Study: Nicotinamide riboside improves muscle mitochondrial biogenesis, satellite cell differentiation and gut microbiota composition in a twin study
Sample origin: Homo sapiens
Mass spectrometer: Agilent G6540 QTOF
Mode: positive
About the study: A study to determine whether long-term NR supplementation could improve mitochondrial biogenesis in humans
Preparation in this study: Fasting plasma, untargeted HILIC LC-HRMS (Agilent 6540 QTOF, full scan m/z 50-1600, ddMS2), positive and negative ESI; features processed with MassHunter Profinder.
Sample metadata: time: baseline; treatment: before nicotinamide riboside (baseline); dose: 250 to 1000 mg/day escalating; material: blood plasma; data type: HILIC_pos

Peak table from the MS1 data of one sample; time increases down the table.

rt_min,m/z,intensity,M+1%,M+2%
1.29,246.206,9.7e2,-,-
1.29,168.121,6.6e2,-,-
1.29,152.070,5.6e2,-,-
1.29,199.081,4.9e2,-,-
1.29,590.453,4.4e2,-,-
1.29,218.076,4.3e2,-,-
1.29,731.607,3.8e2,-,-
1.30,128.081,1.5e3,-,-
1.30,574.318,9.0e2,-,-
1.30,243.137,8.8e2,-,-
1.30,122.054,6.3e2,-,-
1.30,153.139,5.2e2,-,-
1.30,691.539,5.0e2,-,-
1.30,484.407,4.4e2,-,-
1.30,398.373,4.1e2,-,-
1.31,585.228,1.4e3,60,48
1.31,564.440,1.3e3,-,-
1.31,428.336,9.7e2,-,-
1.31,1013.658,9.2e2,81,-
1.31,595.256,8.0e2,-,-
1.31,182.984,6.1e2,-,-
1.31,283.178,5.8e2,-,-
1.31,111.091,5.8e2,-,-
1.31,733.561,4.5e2,-,-
1.31,720.575,4.5e2,-,-
1.31,319.283,4.2e2,-,-
1.31,234.096,4.1e2,-,-
1.31,196.141,3.7e2,-,-
1.32,989.658,1.3e3,64,-
1.32,1135.671,1.2e3,-,-
1.32,606.293,1.2e3,-,-
1.32,312.156,8.6e2,-,-
1.32,372.273,4.8e2,-,-
1.32,601.468,4.7e2,-,-
1.32,153.102,4.6e2,-,-
1.32,256.175,4.3e2,-,-
1.32,74.096,4.1e2,-,-
1.32,126.109,3.9e2,-,-
1.32,252.207,3.7e2,-,-
1.33,538.388,1.8e3,-,-
1.33,536.372,1.8e3,39,-
1.33,1037.658,1.3e3,48,-
1.33,582.295,1.1e3,-,-
1.33,1061.655,1.0e3,-,-
1.33,271.242,8.2e2,-,-
1.33,584.306,5.8e2,-,-
1.34,776.513,1.1e3,-,-
1.35,136.048,1.6e3,-,-
1.35,562.325,1.2e3,-,-
1.35,425.367,9.1e2,-,-
1.35,159.106,6.9e2,-,-
1.35,726.323,3.8e2,-,-
1.36,139.050,1.5e3,-,-
1.36,152.022,1.1e3,-,-
1.36,1592.072,5.9e2,-,-
1.36,283.173,3.9e2,-,-
1.37,302.198,1.2e3,-,-
1.37,506.359,9.8e2,26,-
1.37,172.119,8.7e2,-,-
1.37,1589.053,8.3e2,-,-
1.37,336.309,7.0e2,-,-
1.37,72.044,6.0e2,-,-
1.37,1570.088,4.3e2,-,-
1.38,672.290,1.8e3,38,-
1.38,290.049,1.7e3,-,-
1.38,497.421,1.1e3,-,-
1.38,1098.634,5.4e2,-,-
1.38,623.288,4.6e2,-,-
1.39,396.161,1.7e3,-,-
1.39,217.015,1.5e3,-,-
1.39,621.271,1.0e3,-,-
1.39,1565.054,1.0e3,64,86
1.39,1085.657,9.7e2,55,-
1.39,151.061,8.5e2,-,-
1.39,777.518,8.4e2,-,-
1.39,534.354,7.7e2,-,-
1.39,1587.031,6.3e2,-,-
1.39,283.104,5.6e2,-,-
1.39,1096.613,5.5e2,-,-
1.39,339.291,5.1e2,-,-
1.39,440.383,5.0e2,-,-
1.41,280.155,1.9e3,-,-
1.41,330.228,1.2e3,-,-
1.41,271.166,1.2e3,-,-
1.41,611.243,7.9e2,-,-
1.41,564.308,7.6e2,-,-
1.41,1081.654,6.0e2,-,-
1.41,237.233,5.6e2,-,-
1.41,702.546,4.9e2,-,-
1.41,231.146,4.6e2,-,-
1.41,312.161,3.9e2,-,-
1.42,504.343,1.6e3,51,-
1.42,619.258,1.2e3,39,-
1.42,1106.616,9.8e2,72,-
1.42,1563.035,6.6e2,86,-
1.42,532.338,5.6e2,-,-
1.42,1094.599,5.2e2,-,-
1.42,1079.646,4.5e2,-,-
1.43,987.641,1.7e3,-,-
1.43,1104.602,1.7e3,-,-
1.43,1561.021,1.0e3,-,-
1.43,583.257,7.8e2,-,-
1.43,337.275,5.5e2,-,-
1.43,584.265,5.2e2,-,-
1.43,454.377,4.7e2,-,-
1.44,1535.002,1.7e3,88,71
1.44,1027.680,1.5e3,74,-
1.44,257.114,1.4e3,-,-
1.44,963.640,1.3e3,-,-
1.44,1054.630,9.1e2,58,-
1.45,104.107,9.7e2,-,-
1.45,536.298,8.8e2,-,-
1.45,1043.132,8.7e2,65,-
1.45,1533.982,5.3e2,-,-
1.46,258.111,1.9e3,-,-
1.46,166.063,1.6e3,-,-
1.46,313.276,1.4e3,-,-
1.46,283.238,7.9e2,-,-
1.46,524.298,6.4e2,-,-
1.46,783.466,5.4e2,-,-
1.46,599.438,5.3e2,-,-
1.46,1278.294,4.9e2,-,-
1.46,526.865,4.5e2,-,-
1.47,1029.627,1.6e3,67,-
1.47,1018.128,1.5e3,98,33
1.47,1044.583,1.4e3,56,-
1.47,313.273,1.0e3,-,-
1.47,1508.984,9.9e2,107,-
1.47,554.392,8.8e2,-,-
1.47,497.101,8.0e2,-,-
1.47,466.292,4.7e2,-,-
1.47,186.124,4.4e2,-,-
1.47,1301.903,4.2e2,-,-
1.47,601.466,4.0e2,-,-
1.48,770.966,1.2e3,73,-
1.48,770.462,6.8e2,-,-
1.48,1277.900,6.3e2,80,85
1.48,782.463,6.2e2,-,-
1.48,1035.638,5.8e2,-,-
1.48,1253.902,5.7e2,99,-
1.48,318.228,4.5e2,-,-
1.48,702.535,4.5e2,-,-
1.48,812.612,3.8e2,-,-
1.48,587.223,3.8e2,-,-
1.49,1011.638,1.5e3,66,-
1.49,208.134,8.4e2,-,-
1.49,506.321,6.8e2,-,-
1.49,1082.562,6.8e2,-,-
1.49,1484.988,5.8e2,-,-
1.49,364.309,4.3e2,-,-
1.49,344.235,3.9e2,-,-
1.50,585.224,1.2e3,-,-
1.50,476.313,7.2e2,-,-
1.50,540.306,6.9e2,-,-
1.50,506.356,6.7e2,-,-
1.50,157.171,4.4e2,-,-
1.50,150.127,4.3e2,-,-
1.50,116.070,4.1e2,-,-
1.51,532.280,1.3e3,40,-
1.51,975.643,1.2e3,-,-
1.51,1001.662,1.0e3,-,-
1.51,574.317,1.0e3,-,-
1.51,504.306,9.8e2,-,-
1.51,384.771,6.9e2,76,-
1.51,213.196,5.5e2,-,-
1.51,136.050,4.6e2,-,-
1.52,139.123,1.4e3,-,-
1.52,640.318,1.2e3,-,-
1.52,428.337,1.2e3,-,-
1.52,632.180,7.4e2,-,-
1.52,710.205,5.0e2,-,-
1.52,372.346,4.6e2,-,-
1.52,435.176,3.9e2,-,-
1.53,492.307,1.3e3,43,-
1.53,319.166,1.3e3,-,-
1.53,480.308,1.0e3,-,-
1.53,378.323,8.6e2,-,-
1.53,630.180,6.8e2,-,-
1.53,709.099,6.0e2,-,-
1.53,364.143,4.9e2,-,-
1.53,157.134,4.8e2,-,-
1.53,195.148,4.6e2,-,-
1.53,313.327,4.5e2,-,-
1.53,532.440,4.5e2,-,-
1.53,220.134,3.7e2,-,-
1.54,181.084,1.2e3,-,-
1.54,711.102,6.7e2,-,-
1.54,385.352,5.2e2,-,-
1.54,141.103,4.1e2,-,-
1.55,159.027,1.1e3,-,-
1.55,226.180,9.9e2,-,-
1.55,289.294,4.3e2,-,-
1.55,369.348,4.3e2,-,-
1.55,440.381,4.3e2,-,-
1.55,659.512,3.9e2,-,-
1.56,148.112,4.0e2,-,-
1.56,422.348,4.0e2,-,-
1.56,382.383,3.8e2,-,-
1.57,146.060,1.4e3,-,-
1.57,144.081,1.0e3,-,-
